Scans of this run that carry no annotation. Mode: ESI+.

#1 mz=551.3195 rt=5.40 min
# Large (> 25 %)
551.319
# Small (≤ 25 %)
133.081, 249.082, 283.256, 291.203, 298.354, 387.259, 447.261, 449.249, 450.255, 451.264, 477.246, 494.243, 495.251, 548.361, 548.391, 549.305, 549.511

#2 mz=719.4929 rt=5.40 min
# Large (> 25 %)
719.490
# Small (≤ 25 %)
135.101, 166.130, 169.059, 207.134, 227.127, 337.096, 347.253, 463.251, 529.356, 661.433, 715.444, 715.485, 716.412, 716.500, 716.963, 717.510, 717.951

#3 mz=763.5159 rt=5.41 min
# Large (> 25 %)
760.539, 761.534, 763.522
# Small (≤ 25 %)
166.125, 233.171, 309.204, 395.274, 421.256, 451.347, 467.324, 492.380, 551.320, 579.329, 743.533, 759.523, 760.494, 760.996, 761.392

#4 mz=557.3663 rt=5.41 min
# Large (> 25 %)
557.365
# Small (≤ 25 %)
87.037, 133.084, 177.113, 200.121, 212.149, 261.145, 283.256, 321.241, 438.248, 446.364, 479.387, 499.357, 553.862, 554.422, 554.460, 555.294, 555.401

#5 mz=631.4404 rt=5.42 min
# Large (> 25 %)
631.440
# Small (≤ 25 %)
166.127, 167.107, 319.227, 333.170, 347.261, 353.249, 395.135, 443.344, 466.352, 467.305, 613.453, 615.474, 617.467, 628.447, 628.579, 629.451, 629.929

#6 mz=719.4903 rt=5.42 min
# Large (> 25 %)
716.464, 717.487, 719.495
# Small (≤ 25 %)
117.092, 139.073, 189.108, 262.194, 293.134, 319.236, 347.248, 381.155, 395.243, 408.316, 431.281, 501.378, 715.485, 716.962, 717.936

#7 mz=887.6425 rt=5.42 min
# Large (> 25 %)
887.642
# Small (≤ 25 %)
177.114, 311.220, 516.307, 516.370, 573.393, 623.493, 681.812, 883.538, 883.589, 883.730, 884.003, 884.535, 884.579, 884.640, 884.703, 885.620, 886.023

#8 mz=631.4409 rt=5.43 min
# Large (> 25 %)
631.439
# Small (≤ 25 %)
99.113, 108.084, 169.100, 195.795, 255.230, 284.272, 411.343, 441.338, 475.267, 547.377, 611.453, 615.450, 627.459, 628.450, 629.451

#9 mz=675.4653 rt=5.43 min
# Large (> 25 %)
337.102, 365.139, 672.443, 673.451, 673.483, 675.468
# Small (≤ 25 %)
149.058, 175.130, 221.132, 245.136, 349.185, 366.143, 467.347, 671.440, 671.472, 672.934, 673.918, 673.944

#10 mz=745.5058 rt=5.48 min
# Large (> 25 %)
745.506
# Small (≤ 25 %)
97.097, 133.085, 207.102, 279.822, 321.208, 365.132, 432.278, 585.504, 646.487, 667.381, 741.457, 741.547, 742.342, 742.475, 742.546, 743.488, 743.518

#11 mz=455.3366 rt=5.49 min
# Large (> 25 %)
455.339
# Small (≤ 25 %)
83.082, 121.097, 135.113, 149.131, 173.128, 203.139, 229.154, 257.231, 263.163, 341.283, 357.243, 425.329, 437.338, 438.352, 439.355, 452.335, 453.337

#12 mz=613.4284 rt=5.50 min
# Large (> 25 %)
613.429
# Small (≤ 25 %)
283.261, 299.257, 317.173, 597.438, 610.402, 610.581, 611.413, 611.579, 611.905

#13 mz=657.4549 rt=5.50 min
# Large (> 25 %)
657.455
# Small (≤ 25 %)
131.105, 145.121, 155.062, 173.101, 177.020, 207.102, 227.129, 311.287, 313.283, 357.199, 460.305, 640.441, 654.389, 654.489, 654.540, 655.443, 655.500

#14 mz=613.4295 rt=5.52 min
# Large (> 25 %)
613.428
# Small (≤ 25 %)
125.090, 279.205, 283.263, 284.270, 313.299, 317.173, 355.068, 387.230, 427.370, 597.443, 610.314, 610.372, 610.446, 610.576, 611.324, 611.425, 611.903

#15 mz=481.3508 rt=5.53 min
# Large (> 25 %)
481.351
# Small (≤ 25 %)
125.091, 189.108, 239.237, 478.362, 479.339

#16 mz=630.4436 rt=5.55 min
# Large (> 25 %)
117.087, 157.103, 186.123, 215.146, 233.172, 244.167, 389.245, 425.386, 506.341, 627.443, 628.441
# Small (≤ 25 %)
175.128, 276.162, 333.169, 407.374, 439.349, 447.299, 627.387

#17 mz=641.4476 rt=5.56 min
# Large (> 25 %)
641.446
# Small (≤ 25 %)
89.045, 123.116, 157.096, 177.115, 186.123, 295.227, 305.153, 325.187, 325.244, 329.214, 337.114, 638.422, 638.512, 638.931, 639.306, 639.408, 639.462

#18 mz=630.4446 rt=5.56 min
# Large (> 25 %)
117.086, 175.134, 185.116, 186.125, 215.145, 273.187, 425.340, 425.381, 439.363, 627.454, 628.441
# Small (≤ 25 %)
157.096, 193.120, 206.136, 244.169, 440.364, 443.349, 563.374

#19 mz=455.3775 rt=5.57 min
# Large (> 25 %)
102.051, 130.046, 148.058, 172.095, 190.105, 414.320, 435.327, 453.333, 455.372
# Small (≤ 25 %)
149.058, 173.098, 187.147, 199.131, 396.313, 415.325, 436.329, 437.356, 453.288

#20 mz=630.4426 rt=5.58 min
# Large (> 25 %)
117.088, 157.103, 185.115, 186.120, 189.114, 215.139, 244.166, 273.191, 302.213, 331.206, 421.348, 425.374, 439.358, 443.368, 447.292, 563.379, 627.459, 628.445

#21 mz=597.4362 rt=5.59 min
# Large (> 25 %)
595.345, 597.435
# Small (≤ 25 %)
85.063, 133.084, 156.096, 189.164, 245.199, 261.129, 283.160, 315.172, 319.227, 363.256, 488.290, 581.375, 594.394, 594.438, 594.506, 595.442

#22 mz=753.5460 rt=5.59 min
# Large (> 25 %)
751.521, 753.547
# Small (≤ 25 %)
137.130, 338.107, 367.176, 369.312, 377.280, 421.348, 443.342, 531.887, 558.353, 653.465, 719.487, 749.477, 749.522, 749.980, 750.492, 751.431

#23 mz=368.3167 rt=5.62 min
# Large (> 25 %)
366.139, 368.316
# Small (≤ 25 %)
147.116, 149.127, 171.973, 181.156, 205.194, 213.162, 247.173, 254.251, 264.221, 280.242, 285.122, 298.032, 322.265, 326.304, 365.130, 366.287

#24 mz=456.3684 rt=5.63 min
# Large (> 25 %)
130.046, 148.058, 190.106, 414.323, 456.372
# Small (≤ 25 %)
84.039, 102.051, 131.054, 144.100, 149.060, 172.094, 267.269, 396.309, 410.358, 415.323, 437.340, 438.355, 439.357

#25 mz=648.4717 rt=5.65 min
# Large (> 25 %)
175.130, 337.106
# Small (≤ 25 %)
87.039, 99.075, 101.092, 108.082, 117.088, 137.104, 166.127, 233.167, 278.988, 291.216, 338.105, 645.430, 645.484, 646.407, 646.430, 646.484

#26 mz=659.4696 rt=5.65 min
# Large (> 25 %)
657.490
# Small (≤ 25 %)
99.075, 101.092, 115.072, 117.085, 175.129, 186.123, 233.176, 273.190, 302.209, 429.287, 447.290, 470.355, 487.325, 496.327, 639.445, 656.449, 656.536

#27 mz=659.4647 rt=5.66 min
# Large (> 25 %)
117.087, 186.123, 215.143, 657.485
# Small (≤ 25 %)
99.076, 157.102, 175.130, 227.132, 244.161, 273.187, 383.206, 401.218, 469.349, 621.425, 639.444, 656.407, 656.477, 659.459

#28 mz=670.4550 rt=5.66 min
# Large (> 25 %)
670.454
# Small (≤ 25 %)
193.106, 215.140, 217.103, 255.173, 365.143, 366.143, 401.216, 423.350, 666.492, 667.453, 667.498, 667.793, 667.888, 667.960, 668.119, 668.381, 668.477

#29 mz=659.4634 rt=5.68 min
# Large (> 25 %)
244.164, 657.489
# Small (≤ 25 %)
81.027, 99.077, 117.088, 157.099, 175.133, 186.126, 215.146, 273.184, 305.160, 383.208, 389.255, 448.320, 505.333, 621.409, 639.453, 656.464

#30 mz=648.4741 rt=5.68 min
# Large (> 25 %)
117.087, 175.132, 233.174, 337.107
# Small (≤ 25 %)
87.040, 99.077, 101.091, 108.082, 115.070, 137.106, 166.124, 204.154, 262.192, 291.219, 338.111, 645.443, 645.487, 646.457

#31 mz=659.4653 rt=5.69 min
# Large (> 25 %)
186.123, 657.490
# Small (≤ 25 %)
81.026, 99.076, 115.072, 117.087, 157.100, 175.132, 215.143, 233.172, 244.165, 305.157, 313.198, 389.254, 447.297, 505.335, 621.410, 656.477

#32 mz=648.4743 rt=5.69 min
# Large (> 25 %)
108.082, 117.088, 175.133, 337.105
# Small (≤ 25 %)
87.038, 99.075, 115.072, 118.091, 137.104, 157.121, 166.125, 195.148, 233.173, 262.196, 291.218, 338.113, 645.475, 646.444

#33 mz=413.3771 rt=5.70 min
# Large (> 25 %)
159.115, 275.273, 393.349, 395.372, 411.326
# Small (≤ 25 %)
133.100, 149.130, 157.097, 187.139, 217.196, 219.203, 257.162, 276.280, 295.253, 329.327, 381.300, 396.369, 398.344

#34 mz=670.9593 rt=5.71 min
# Large (> 25 %)
667.520, 668.505, 669.455, 670.957
# Small (≤ 25 %)
87.040, 177.133, 227.131, 309.266, 325.204, 339.200, 343.249, 359.031, 667.399, 667.444, 667.790, 667.962, 668.114, 668.454

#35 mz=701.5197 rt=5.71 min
# Large (> 25 %)
701.518
# Small (≤ 25 %)
117.087, 173.122, 221.116, 232.104, 249.967, 337.109, 338.102, 349.186, 365.134, 403.244, 540.462, 695.489, 698.413, 698.549, 699.376, 699.473, 699.986

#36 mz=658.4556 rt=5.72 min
# Large (> 25 %)
81.026, 99.076, 115.070, 117.086, 175.131, 185.110, 186.121, 214.136, 215.140, 302.207, 305.159, 331.218, 447.293, 503.318, 655.447, 655.491, 655.915
# Small (≤ 25 %)
438.285

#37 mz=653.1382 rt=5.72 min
# Large (> 25 %)
337.104, 651.444
# Small (≤ 25 %)
99.077, 117.085, 137.102, 143.103, 177.111, 195.145, 217.104, 233.175, 244.166, 338.109, 339.113, 349.265, 395.211, 484.331, 649.439, 650.443

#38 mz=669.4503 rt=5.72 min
# Large (> 25 %)
667.452, 667.511, 667.788, 669.451
# Small (≤ 25 %)
319.228, 325.204, 365.136, 415.227, 459.315, 459.348, 483.374, 484.372, 653.481, 654.473, 666.430, 666.482, 666.920, 667.947

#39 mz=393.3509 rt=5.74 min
# Large (> 25 %)
159.111, 393.350
# Small (≤ 25 %)
81.067, 83.080, 85.096, 95.082, 121.095, 123.108, 125.128, 145.098, 147.114, 157.100, 161.136, 199.152, 253.192, 295.245, 374.344, 377.353

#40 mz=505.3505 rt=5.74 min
# Large (> 25 %)
505.348
# Small (≤ 25 %)
97.062, 183.058, 192.064, 217.187, 243.149, 295.150, 363.129, 427.342, 437.335, 437.357, 461.327, 489.343, 502.382, 502.851, 503.327, 503.374, 503.826

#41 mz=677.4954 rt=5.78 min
# Large (> 25 %)
117.087, 175.131, 337.105, 365.136
# Small (≤ 25 %)
87.040, 108.082, 115.072, 137.102, 166.125, 204.156, 233.175, 291.218, 349.261, 366.134, 367.144, 674.466, 674.947, 675.439

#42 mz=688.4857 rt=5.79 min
# Large (> 25 %)
99.077, 117.087, 157.119, 186.121, 215.145, 244.166, 273.184, 302.212, 447.294, 685.484, 686.454, 686.956
# Small (≤ 25 %)
157.104, 233.174, 389.246, 563.377, 621.416, 686.508

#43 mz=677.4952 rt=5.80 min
# Large (> 25 %)
108.082, 117.087, 175.130, 233.174, 337.104, 365.136, 675.480
# Small (≤ 25 %)
99.076, 137.103, 157.121, 166.123, 195.144, 204.153, 262.196, 291.217, 338.111, 366.138, 674.493

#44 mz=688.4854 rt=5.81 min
# Large (> 25 %)
115.070, 117.087, 186.123, 215.145, 244.166, 447.294, 505.332, 685.485, 686.453, 686.947
# Small (≤ 25 %)
101.092, 157.102, 157.119, 175.132, 185.115, 273.188, 389.250, 621.417

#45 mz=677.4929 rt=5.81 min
# Large (> 25 %)
117.087, 175.130, 337.104, 365.138, 366.141
# Small (≤ 25 %)
108.082, 115.073, 137.104, 166.126, 204.153, 233.173, 262.198, 291.213, 320.240, 338.110, 674.495, 675.466, 677.503

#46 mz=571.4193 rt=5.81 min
# Large (> 25 %)
569.437, 571.418
# Small (≤ 25 %)
117.092, 121.022, 127.070, 133.082, 193.171, 228.159, 288.250, 299.256, 307.180, 337.100, 357.308, 397.304, 459.259, 532.475, 568.414, 568.836

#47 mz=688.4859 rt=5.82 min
# Large (> 25 %)
117.087, 186.122, 215.142, 243.156, 244.168, 273.182, 685.477, 686.453, 686.953
# Small (≤ 25 %)
175.132, 214.136, 233.176, 331.221, 331.728, 389.250, 447.294, 505.325, 621.413

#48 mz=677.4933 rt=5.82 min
# Large (> 25 %)
117.087, 175.131, 337.103, 365.136
# Small (≤ 25 %)
99.075, 108.082, 115.072, 137.102, 166.126, 204.152, 233.172, 291.214, 309.231, 366.140, 367.268, 674.473, 674.510, 675.447

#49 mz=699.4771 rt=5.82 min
# Large (> 25 %)
699.478
# Small (≤ 25 %)
99.079, 192.996, 233.171, 295.000, 302.209, 355.278, 388.259, 401.232, 403.238, 695.544, 696.393, 696.442, 696.485, 696.947, 697.014, 697.442, 697.526

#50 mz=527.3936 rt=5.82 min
# Large (> 25 %)
525.412, 527.392
# Small (≤ 25 %)
169.033, 187.116, 227.127, 341.305, 347.241, 348.202, 376.702, 397.194, 441.173, 485.339, 486.682, 511.396, 524.387, 524.609, 524.863, 525.295

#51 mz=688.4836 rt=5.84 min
# Large (> 25 %)
99.076, 117.088, 157.101, 185.114, 186.123, 215.144, 233.174, 243.157, 244.166, 273.180, 387.236, 447.288, 505.334, 679.461, 685.436, 685.493, 686.453, 686.531

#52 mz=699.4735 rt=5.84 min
# Large (> 25 %)
699.475
# Small (≤ 25 %)
115.072, 119.088, 133.103, 175.149, 273.171, 337.102, 597.676, 669.750, 683.516, 695.485, 695.536, 696.461, 696.656, 696.942, 697.007, 697.458, 697.524

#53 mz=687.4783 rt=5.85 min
# Large (> 25 %)
684.457, 684.957, 685.467
# Small (≤ 25 %)
99.077, 115.070, 117.089, 185.115, 215.143, 244.170, 273.184, 290.151, 295.007, 369.078, 389.239, 447.280, 481.210, 505.338, 685.560

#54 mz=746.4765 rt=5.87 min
# Large (> 25 %)
746.476
# Small (≤ 25 %)
115.074, 177.109, 239.127, 260.232, 337.106, 339.106, 411.358, 492.349, 566.484, 707.586, 743.434, 743.508, 743.561, 744.012, 744.501, 744.557, 744.840

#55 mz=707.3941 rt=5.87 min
# Large (> 25 %)
365.138, 366.142, 705.479, 707.400
# Small (≤ 25 %)
108.080, 175.131, 233.175, 337.098, 365.095, 439.371, 461.308, 559.192, 594.383, 631.355, 703.480, 703.959, 704.409, 704.537

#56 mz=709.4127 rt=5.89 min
# Large (> 25 %)
337.104, 365.134, 707.393, 707.497, 709.414
# Small (≤ 25 %)
108.081, 117.087, 137.101, 166.122, 175.130, 204.154, 233.172, 262.200, 291.214, 315.024, 366.137, 653.328, 706.491

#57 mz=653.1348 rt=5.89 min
# Large (> 25 %)
337.105
# Small (≤ 25 %)
87.035, 108.082, 117.088, 157.122, 166.129, 175.131, 186.121, 195.151, 233.175, 244.167, 261.103, 338.109, 447.297, 563.381, 649.451, 650.467, 651.449

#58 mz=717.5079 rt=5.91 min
# Large (> 25 %)
117.086, 175.133, 186.123, 215.145, 244.169, 447.289, 715.530
# Small (≤ 25 %)
81.026, 157.099, 233.172, 251.183, 273.187, 331.227, 389.252, 505.341, 563.366, 679.457, 714.518

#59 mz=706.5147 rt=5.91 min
# Large (> 25 %)
99.077, 108.081, 117.088, 137.103, 166.125, 175.132, 204.152, 233.170, 337.101, 365.136, 702.954, 703.462, 703.526
# Small (≤ 25 %)
195.153, 291.216, 366.142, 703.947, 704.536

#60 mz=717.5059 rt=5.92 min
# Large (> 25 %)
99.074, 115.071, 157.105, 175.130, 185.115, 186.122, 215.143, 244.168, 273.188, 302.207, 389.252, 563.378, 621.417, 679.463, 715.529
# Small (≤ 25 %)
447.292, 505.353, 680.473

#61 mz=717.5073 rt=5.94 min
# Large (> 25 %)
81.026, 117.089, 175.133, 186.123, 215.143, 244.163, 273.187, 302.207, 331.228, 389.251, 447.294, 679.457, 715.531
# Small (≤ 25 %)
99.076, 214.136, 233.174, 505.333, 621.428

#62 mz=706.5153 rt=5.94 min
# Large (> 25 %)
99.075, 108.082, 115.072, 117.086, 137.104, 166.126, 175.131, 195.149, 204.152, 233.173, 262.196, 291.217, 365.134, 366.141, 702.954, 703.456
# Small (≤ 25 %)
367.271, 703.516

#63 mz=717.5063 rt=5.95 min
# Large (> 25 %)
117.087, 157.102, 175.129, 185.114, 186.121, 215.146, 233.170, 243.157, 244.167, 273.188, 505.333, 563.373, 715.528
# Small (≤ 25 %)
115.069, 387.233, 389.251, 447.295, 621.415

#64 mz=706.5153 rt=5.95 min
# Large (> 25 %)
108.082, 115.072, 117.086, 137.103, 166.124, 175.131, 233.174, 262.196, 365.137, 702.954, 703.464
# Small (≤ 25 %)
87.038, 99.076, 195.144, 204.153, 291.222, 366.140, 703.534

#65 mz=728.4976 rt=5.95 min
# Large (> 25 %)
728.498
# Small (≤ 25 %)
108.082, 117.086, 186.123, 233.175, 235.164, 273.185, 302.209, 337.104, 563.376, 724.469, 724.541, 724.961, 725.477, 725.555, 726.010, 726.507, 726.557

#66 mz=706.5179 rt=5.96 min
# Large (> 25 %)
108.082, 117.087, 137.103, 157.121, 166.125, 175.130, 204.154, 233.174, 262.195, 365.134, 703.461, 703.529
# Small (≤ 25 %)
87.039, 195.148, 291.215, 366.142, 541.394, 702.957

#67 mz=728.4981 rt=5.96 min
# Large (> 25 %)
728.496
# Small (≤ 25 %)
108.080, 117.088, 137.102, 166.128, 175.132, 186.124, 233.173, 235.165, 337.106, 389.255, 505.328, 724.536, 724.952, 725.524, 725.560, 726.512, 726.571

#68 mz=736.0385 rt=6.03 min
# Large (> 25 %)
87.038, 99.078, 108.081, 115.071, 117.086, 166.126, 175.132, 195.147, 204.154, 233.179, 302.204, 337.105, 733.538
# Small (≤ 25 %)
157.120, 186.120, 244.165, 438.292, 732.598

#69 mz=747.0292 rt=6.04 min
# Large (> 25 %)
117.088, 186.121, 215.142, 563.373, 744.842, 745.175, 745.514
# Small (≤ 25 %)
81.027, 175.133, 233.172, 244.164, 273.187, 331.228, 505.337, 621.416, 737.498, 743.549, 744.509

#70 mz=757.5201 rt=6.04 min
# Large (> 25 %)
755.560, 757.521
# Small (≤ 25 %)
115.069, 175.128, 186.119, 233.179, 273.170, 275.199, 411.362, 445.233, 615.468, 679.458, 699.243, 753.550, 754.496, 754.549, 754.607, 755.439

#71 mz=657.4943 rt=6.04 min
# Large (> 25 %)
423.363, 657.490
# Small (≤ 25 %)
117.088, 195.802, 233.171, 244.165, 313.195, 337.102, 339.113, 351.221, 380.265, 409.270, 564.372, 641.431, 654.435, 654.930, 655.458, 655.514

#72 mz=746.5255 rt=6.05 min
# Large (> 25 %)
99.076, 115.070, 117.087, 157.101, 175.130, 186.121, 215.146, 233.173, 244.164, 273.185, 447.287, 563.371, 679.458, 744.847, 746.519
# Small (≤ 25 %)
302.207, 331.226, 505.336

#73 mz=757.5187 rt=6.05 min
# Large (> 25 %)
757.518
# Small (≤ 25 %)
99.075, 115.073, 195.140, 199.092, 267.160, 337.106, 415.372, 445.226, 457.317, 680.446, 753.551, 754.482, 754.551, 755.047, 755.466, 755.571, 756.009

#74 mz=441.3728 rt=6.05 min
# Large (> 25 %)
205.192, 441.376
# Small (≤ 25 %)
95.079, 109.096, 137.131, 223.172, 231.208, 245.225, 250.183, 257.228, 299.274, 317.249, 318.253, 331.267, 345.273, 423.368, 425.364, 439.366

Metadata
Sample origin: Homo sapiens
Mass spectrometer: maXis
Sample: material: skin; clinical group: healthy
Project: DrugMetabolism
